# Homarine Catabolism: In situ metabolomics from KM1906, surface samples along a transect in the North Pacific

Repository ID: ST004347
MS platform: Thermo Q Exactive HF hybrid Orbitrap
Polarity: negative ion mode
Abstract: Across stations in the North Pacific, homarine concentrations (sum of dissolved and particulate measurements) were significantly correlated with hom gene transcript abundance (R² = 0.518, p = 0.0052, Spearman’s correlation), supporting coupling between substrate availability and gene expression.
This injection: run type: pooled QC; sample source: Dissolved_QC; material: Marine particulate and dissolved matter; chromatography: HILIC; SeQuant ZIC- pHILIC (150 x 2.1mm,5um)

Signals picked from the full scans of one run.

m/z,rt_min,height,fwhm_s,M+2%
135.035,16.30,6.7e4,43,-
86.024,16.30,4.8e4,9,-
138.019,16.31,8.0e4,13,-
406.903,16.31,5.8e4,7,-
215.082,16.33,6.7e4,12,-
204.913,16.33,5.7e4,7,-
380.863,16.34,1.0e5,19,-
129.055,16.34,5.8e4,11,-
212.020,16.37,1.0e5,6,-
78.966,16.37,4.3e4,11,-
118.926,16.40,8.2e4,37,-
249.970,16.40,5.1e4,8,-
165.019,16.42,2.5e5,14,-
74.993,16.44,8.3e4,40,-
210.012,16.44,4.7e4,11,-
148.025,16.44,4.7e4,7,-
237.124,16.45,7.0e4,18,-
61.115,16.47,1.7e5,19,-
458.840,16.48,7.6e4,26,-
335.903,16.48,7.0e4,12,-
274.881,16.50,6.0e4,27,-
163.062,16.51,6.5e4,7,-
102.055,16.51,5.0e4,10,-
220.936,16.53,1.4e5,42,-
180.958,16.53,8.3e4,13,-
178.903,16.53,4.8e4,9,-
212.235,16.54,2.2e5,10,-
157.011,16.54,8.9e4,44,-
82.040,16.54,8.5e4,10,-
61.969,16.54,6.9e4,6,-
129.055,16.54,6.4e4,20,-
82.960,16.54,3.9e4,9,-
68.013,16.56,1.5e5,13,-
148.051,16.56,1.3e5,14,-
150.066,16.56,8.3e4,9,-
134.035,16.56,8.1e4,8,-
98.024,16.56,8.0e4,34,-
200.986,16.56,7.9e4,12,-
257.925,16.56,7.9e4,54,-
159.067,16.56,7.6e4,8,-
414.876,16.56,5.9e4,8,-
61.009,16.56,5.8e4,15,-
86.024,16.56,5.7e4,9,-
124.051,16.56,5.7e4,9,-
81.045,16.56,5.4e4,6,-
215.083,16.56,5.3e4,18,-
115.075,16.57,2.6e5,42,-
192.911,16.57,1.7e5,26,-
146.097,16.57,7.2e4,28,-
259.921,16.57,6.8e4,9,-
150.937,16.57,6.5e4,9,-
137.940,16.57,6.0e4,12,-
95.024,16.59,9.2e4,8,-
112.998,16.59,7.0e4,11,-
63.961,16.61,5.9e4,34,-
314.887,16.64,7.0e4,17,-
61.115,16.65,1.3e5,18,-
350.861,16.65,1.1e5,14,-
122.035,16.65,7.4e4,11,-
87.008,16.65,4.7e4,15,-
420.855,16.67,8.6e4,38,-
114.933,16.68,1.4e5,83,-
212.241,16.68,1.4e5,12,-
220.976,16.68,8.2e4,8,-
235.122,16.70,4.9e4,6,-
212.132,16.71,1.5e5,141,-
85.028,16.74,6.9e4,60,-
78.958,16.76,5.2e4,9,-
165.019,16.77,6.1e4,8,-
68.013,16.79,1.1e5,14,-
61.036,16.79,6.7e4,27,-
319.900,16.79,5.9e4,9,-
212.016,16.82,1.4e5,20,-
112.985,16.82,1.0e5,18,-
283.630,16.82,7.1e4,45,-
328.879,16.82,6.8e4,16,-
212.877,16.84,1.5e5,6,-
171.139,16.84,6.7e4,15,-
124.097,16.84,4.0e4,6,-
360.889,16.85,7.1e4,76,-
107.024,16.85,6.2e4,6,-
148.051,16.88,2.6e5,4,-
105.045,16.88,2.4e5,6,-
120.056,16.88,2.2e5,6,-
163.062,16.88,2.1e5,6,-
131.035,16.88,2.0e5,4,-
130.040,16.88,2.0e5,5,-
122.035,16.88,2.0e5,6,-
134.035,16.88,1.9e5,6,-
93.008,16.88,1.8e5,5,-
118.040,16.88,1.7e5,6,-
121.051,16.88,1.5e5,6,-
171.067,16.88,1.5e5,4,-
123.055,16.88,1.5e5,4,-
159.067,16.88,1.4e5,6,-
186.078,16.88,1.3e5,6,-
133.051,16.88,1.3e5,8,-
90.009,16.88,1.3e5,6,-
136.051,16.88,1.3e5,24,-
162.066,16.88,1.1e5,9,-
149.046,16.88,9.9e4,8,-
147.067,16.88,8.6e4,6,-
250.948,16.88,4.6e4,7,-
206.163,16.90,5.2e4,7,-
212.018,16.91,1.2e5,21,-
146.097,16.91,6.2e4,11,-
458.841,16.91,4.5e4,11,-
124.073,16.91,4.4e4,6,-
61.001,16.94,2.5e5,11,-
335.903,16.94,7.2e4,10,-
259.921,16.94,6.6e4,9,-
112.936,16.94,5.2e4,11,-
95.975,16.94,4.8e4,14,-
459.327,16.96,4.6e4,6,-
89.023,16.99,5.8e4,20,-
111.019,16.99,4.7e4,17,-
88.003,16.99,3.6e4,6,-
227.025,17.00,1.0e5,23,-
237.124,17.00,6.1e4,13,-
260.929,17.00,5.7e4,8,-
61.970,17.00,5.2e4,8,-
313.931,17.02,6.1e4,9,-
130.040,17.04,1.3e5,13,-
131.035,17.04,8.4e4,6,-
135.035,17.04,7.9e4,63,-
140.977,17.05,5.0e4,10,-
61.036,17.07,5.7e4,9,-
297.918,17.10,6.8e4,18,-
87.008,17.10,4.9e4,6,-
61.027,17.10,4.5e4,11,-
215.083,17.11,6.1e4,24,-
129.055,17.13,6.6e4,8,-
82.040,17.13,6.5e4,6,-
137.940,17.14,5.4e4,7,-
292.892,17.16,8.0e4,11,-
380.863,17.16,6.8e4,18,-
110.035,17.16,3.9e4,8,-
196.976,17.17,2.5e5,13,-
420.856,17.17,8.8e4,13,-
206.950,17.17,4.2e4,6,-
92.024,17.19,1.8e5,3,-
68.013,17.19,1.5e5,6,-
122.035,17.19,1.0e5,11,-
118.040,17.19,1.0e5,10,-
82.029,17.19,8.0e4,15,-
314.887,17.19,7.4e4,18,-
90.009,17.19,6.4e4,19,-
94.992,17.25,2.1e5,116,-
61.036,17.25,9.1e4,25,-
61.009,17.25,7.1e4,10,-
171.138,17.25,5.4e4,8,-
250.948,17.28,6.2e4,11,-
148.025,17.28,5.0e4,16,-
140.977,17.30,4.8e4,9,-
99.925,17.30,4.0e4,5,-
310.902,17.31,1.1e5,68,-
498.833,17.31,6.4e4,8,-
299.914,17.31,5.2e4,6,-
123.055,17.33,7.7e4,24,-
246.930,17.33,7.0e4,9,-
78.958,17.33,6.6e4,18,-
211.786,17.33,6.0e4,8,-
294.904,17.34,1.4e5,50,-
165.019,17.34,7.9e4,33,-
74.993,17.36,9.5e4,55,-
334.897,17.36,6.5e4,18,-
118.926,17.36,5.0e4,6,-
97.040,17.37,5.1e4,9,-
458.840,17.39,8.5e4,17,-
268.925,17.41,6.3e4,7,-
87.008,17.41,5.3e4,15,-
146.024,17.41,3.8e4,6,-
107.043,17.42,8.6e4,9,-
124.051,17.42,6.1e4,9,-
222.915,17.48,2.2e5,79,-
328.926,17.48,1.1e5,34,-
392.864,17.48,7.5e4,22,-
99.925,17.48,5.3e4,7,-
103.039,17.48,4.5e4,8,-
115.075,17.50,2.6e5,54,-
313.931,17.50,1.2e5,20,-
227.024,17.50,8.8e4,12,-
146.097,17.50,7.8e4,39,-
237.124,17.50,7.4e4,19,-
85.028,17.50,6.3e4,16,-
61.009,17.50,5.7e4,6,-
155.946,17.51,7.5e4,40,-
234.921,17.51,5.9e4,17,-
174.954,17.53,1.6e5,56,-
212.017,17.53,1.4e5,64,-
184.967,17.53,1.1e5,31,-
328.879,17.53,6.2e4,37,-
94.029,17.53,5.2e4,7,-
173.957,17.56,2.1e5,64,-
334.897,17.56,8.8e4,16,-
246.930,17.56,6.3e4,7,-
156.943,17.58,2.4e5,70,-
204.913,17.58,1.2e5,32,-
150.937,17.58,6.4e4,18,-
63.961,17.58,6.0e4,25,-
120.056,17.59,1.7e5,8,-
118.040,17.59,1.6e5,6,-
134.035,17.59,1.4e5,11,-
121.051,17.59,1.3e5,7,-
133.051,17.59,1.2e5,6,-
147.067,17.59,1.1e5,8,-
123.055,17.59,1.1e5,19,-
150.066,17.59,7.5e4,7,-
129.055,17.59,6.1e4,7,-
235.953,17.61,1.5e5,42,-
130.040,17.61,1.5e5,15,-
156.954,17.61,1.4e5,15,-
171.067,17.61,1.1e5,17,-
177.078,17.61,6.9e4,6,-
414.846,17.62,7.8e4,10,-
225.004,17.62,6.3e4,11,-
380.863,17.62,6.1e4,15,-
96.008,17.62,5.2e4,16,-
140.977,17.62,5.1e4,13,-
166.957,17.64,1.8e5,83,-
392.864,17.64,6.2e4,12,-
112.998,17.64,5.8e4,17,-
146.024,17.64,4.7e4,10,-
82.029,17.65,1.5e5,5,-
262.908,17.65,1.1e5,73,-
110.035,17.65,1.1e5,29,-
314.887,17.65,7.4e4,16,-
145.051,17.67,2.5e5,10,-
148.051,17.67,1.8e5,7,-
163.062,17.67,1.5e5,8,-
122.035,17.67,1.4e5,19,-
121.040,17.67,9.1e4,6,-
159.067,17.67,8.7e4,12,-
135.035,17.67,6.8e4,5,-
137.035,17.67,6.5e4,10,-
138.019,17.67,5.6e4,21,-
134.972,17.68,1.5e5,68,-
180.958,17.68,1.3e5,20,-
140.965,17.68,7.6e4,56,-
292.892,17.68,6.5e4,24,-
244.906,17.68,5.8e4,5,-
157.011,17.70,7.1e4,40,-
215.083,17.72,8.5e4,11,-
114.933,17.72,7.8e4,29,-
172.970,17.72,6.5e4,13,-
112.985,17.73,5.5e4,23,-
136.051,17.75,2.4e5,6,-
93.008,17.75,1.0e5,7,-
165.019,17.75,6.5e4,24,-
111.019,17.75,6.3e4,13,-
212.240,17.79,1.2e5,6,-
82.040,17.79,9.7e4,31,-
350.861,17.79,8.9e4,16,-
124.082,17.82,5.2e4,10,-
137.940,17.84,2.1e5,18,-
95.975,17.84,1.2e5,23,-
227.020,17.84,1.0e5,38,-
205.997,17.84,9.7e4,9,-
192.911,17.84,7.7e4,37,-
420.843,17.85,2.3e5,12,-
273.884,17.85,9.7e4,23,-
124.058,17.85,5.5e4,12,-
298.859,17.87,1.3e5,10,-
85.028,17.87,7.5e4,5,-
403.793,17.87,6.8e4,13,-
376.836,17.88,2.2e5,7,-
61.115,17.88,2.0e5,26,-
358.838,17.88,1.5e5,12,-
283.630,17.88,7.9e4,9,-
410.788,17.88,5.6e4,10,-
342.866,17.90,1.5e5,10,-
257.866,17.90,1.5e5,9,-
200.986,17.90,1.4e5,18,-
276.848,17.90,1.0e5,17,-
174.937,17.90,1.0e5,9,-
434.839,17.90,6.9e4,21,-
196.903,17.90,6.5e4,48,-
421.825,17.90,6.4e4,9,-
123.990,17.90,4.9e4,9,-
268.857,17.91,1.5e5,12,-
250.871,17.91,1.2e5,9,-
261.862,17.91,8.1e4,8,-
98.955,17.91,8.0e4,12,-
399.797,17.91,7.2e4,6,-
338.851,17.91,6.5e4,11,-
566.719,17.93,1.4e5,13,-
252.915,17.93,1.1e5,12,-
424.787,17.93,9.6e4,13,-
421.779,17.93,9.4e4,9,-
279.847,17.95,1.6e5,6,-
131.035,17.95,1.4e5,8,-
588.701,17.95,1.3e5,14,-
175.062,17.95,1.2e5,6,-
270.926,17.95,1.1e5,12,-
298.830,17.95,9.1e4,15,-
121.040,17.95,9.1e4,9,-
61.036,17.95,8.4e4,27,-
316.832,17.95,7.1e4,16,-
146.920,17.95,7.1e4,6,-
358.850,17.95,5.8e4,13,-
388.820,17.96,1.3e5,25,-
107.024,17.96,1.2e5,8,-
150.067,17.96,9.4e4,9,-
111.019,17.96,6.7e4,10,-
96.008,17.96,5.8e4,6,-
124.051,17.98,9.5e4,5,-
111.055,17.98,8.3e4,5,-
215.082,17.98,5.9e4,11,-
322.849,17.99,1.8e5,21,-
120.056,17.99,1.5e5,9,-
171.067,17.99,1.2e5,16,-
121.051,17.99,1.2e5,8,-
162.067,17.99,9.6e4,4,-
157.051,17.99,8.8e4,8,-
159.067,17.99,8.6e4,8,-
133.051,17.99,8.4e4,8,-
400.826,18.01,1.4e5,25,-
244.976,18.01,9.7e4,11,-
191.019,18.01,8.3e4,11,-
206.163,18.01,5.1e4,7,-
149.008,18.02,6.4e4,20,-
148.025,18.04,4.7e4,8,-
456.822,18.06,7.8e4,23,-
276.932,18.07,8.2e4,47,-
61.009,18.10,5.8e4,6,-
102.055,18.10,5.5e4,10,-
148.051,18.12,2.3e5,6,-
82.029,18.12,2.1e5,9,-
82.040,18.12,1.4e5,19,-
124.051,18.12,1.3e5,22,-
125.035,18.12,1.2e5,13,-
120.971,18.12,8.1e4,7,-
65.997,18.12,7.5e4,7,-
136.051,18.13,2.0e5,6,-
120.056,18.13,1.9e5,6,-
212.235,18.13,1.9e5,11,-
163.062,18.13,1.8e5,4,-
122.035,18.13,1.8e5,6,-
118.040,18.13,1.3e5,9,-
121.051,18.13,1.3e5,4,-
212.134,18.13,9.9e4,10,-
97.040,18.13,9.9e4,5,-
111.055,18.13,9.1e4,5,-
108.019,18.13,8.7e4,7,-
149.046,18.13,6.9e4,4,-
177.078,18.13,6.6e4,10,-
99.925,18.13,5.5e4,8,-
99.019,18.13,5.3e4,6,-
96.008,18.13,4.6e4,5,-
212.240,18.15,9.6e4,24,-
227.013,18.16,9.5e4,47,-
220.936,18.16,6.9e4,10,-
215.081,18.16,4.1e4,6,-
414.846,18.18,4.8e4,7,-
92.049,18.23,2.2e5,163,-
254.920,18.23,7.6e4,17,-
328.879,18.23,7.1e4,23,-
215.083,18.23,6.8e4,8,-
292.892,18.24,6.3e4,12,-
459.328,18.24,5.1e4,9,-
136.051,18.26,2.5e5,4,-
122.035,18.26,2.4e5,4,-
204.989,18.26,1.7e5,25,-
110.035,18.26,1.5e5,4,-
283.630,18.26,7.5e4,9,-
215.980,18.26,5.8e4,6,-
72.992,18.26,5.3e4,7,-
118.926,18.26,4.3e4,12,-
61.002,18.27,2.6e5,5,-
398.873,18.27,8.7e4,42,-
61.036,18.29,9.4e4,33,-
184.938,18.29,7.0e4,13,-
211.787,18.29,6.6e4,8,-
138.019,18.31,8.8e4,42,-
112.998,18.32,9.7e4,24,-
117.091,18.32,9.1e4,27,-
256.237,18.32,9.0e4,97,-
96.984,18.32,7.2e4,128,-
99.019,18.32,6.4e4,6,-
112.985,18.32,6.0e4,7,-
158.016,18.32,4.3e4,8,-
235.954,18.34,1.8e5,78,-
354.879,18.34,6.6e4,10,-
118.040,18.35,2.6e5,18,-
171.067,18.35,2.6e5,7,-
134.035,18.35,2.5e5,7,-
130.040,18.35,2.4e5,9,-
157.051,18.35,2.2e5,7,-
133.051,18.35,2.1e5,17,-
144.056,18.35,1.3e5,12,-
93.008,18.35,1.3e5,12,-
121.040,18.35,1.3e5,9,-
157.011,18.35,7.8e4,31,-
129.055,18.35,7.7e4,51,-
93.020,18.35,7.3e4,8,-
198.079,18.35,6.9e4,9,-
246.930,18.35,5.3e4,4,-
268.925,18.35,4.5e4,6,-
121.051,18.37,2.1e5,11,-
159.067,18.37,1.8e5,7,-
